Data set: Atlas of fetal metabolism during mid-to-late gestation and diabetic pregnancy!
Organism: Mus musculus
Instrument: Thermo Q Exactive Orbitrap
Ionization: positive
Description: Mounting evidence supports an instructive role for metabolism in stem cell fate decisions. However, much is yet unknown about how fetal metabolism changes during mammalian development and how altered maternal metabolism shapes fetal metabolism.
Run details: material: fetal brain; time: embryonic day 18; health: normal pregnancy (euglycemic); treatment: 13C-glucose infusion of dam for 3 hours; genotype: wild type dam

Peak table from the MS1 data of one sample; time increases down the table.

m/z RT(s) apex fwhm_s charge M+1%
181.1692 1386 1.8e4 13 - -
179.1171 1386 1.0e4 27 - -
369.3820 1386 8.4e3 17 - -
250.1901 1386 8.1e3 24 - -
158.0958 1389 4.2e4 20 - -
132.0763 1389 2.3e4 114 - -
226.1581 1389 2.1e4 17 - -
147.0758 1389 2.0e4 120 - -
195.1123 1389 1.4e4 24 - -
285.2885 1389 6.7e3 21 - -
218.2104 1393 7.2e4 21 - -
122.0598 1393 5.0e4 31 - -
144.0802 1393 2.4e4 21 - -
234.0897 1393 7.7e3 65 - -
219.1482 1393 7.6e3 57 - -
130.0647 1393 6.1e3 32 - -
212.0574 1396 2.4e4 51 - -
184.1688 1396 1.9e4 38 - -
198.0543 1396 1.2e4 22 - -
138.0656 1400 1.8e4 45 - -
642.5997 1400 5.3e3 32 - -
308.0893 1403 1.3e4 113 - -
164.9699 1403 9.7e3 129 - -
147.0547 1403 5.5e3 18 - -
186.9517 1407 1.4e4 160 - -
212.1740 1411 2.6e4 32 - -
202.9627 1411 1.1e4 126 - -
151.0318 1411 7.0e3 22 - -
216.9783 1411 6.0e3 112 - -
212.0236 1411 5.8e3 119 - -
210.9293 1411 4.7e3 47 - -
110.0599 1411 3.5e3 18 - -
178.9854 1414 4.7e4 147 - -
180.9809 1414 1.7e4 143 - -
196.0120 1414 1.3e4 147 - -
188.9473 1414 5.0e3 101 - -
170.9966 1414 5.0e3 83 - -
366.2084 1414 4.1e3 25 - -
216.9413 1414 4.0e3 54 - -
235.1362 1414 3.5e3 22 - -
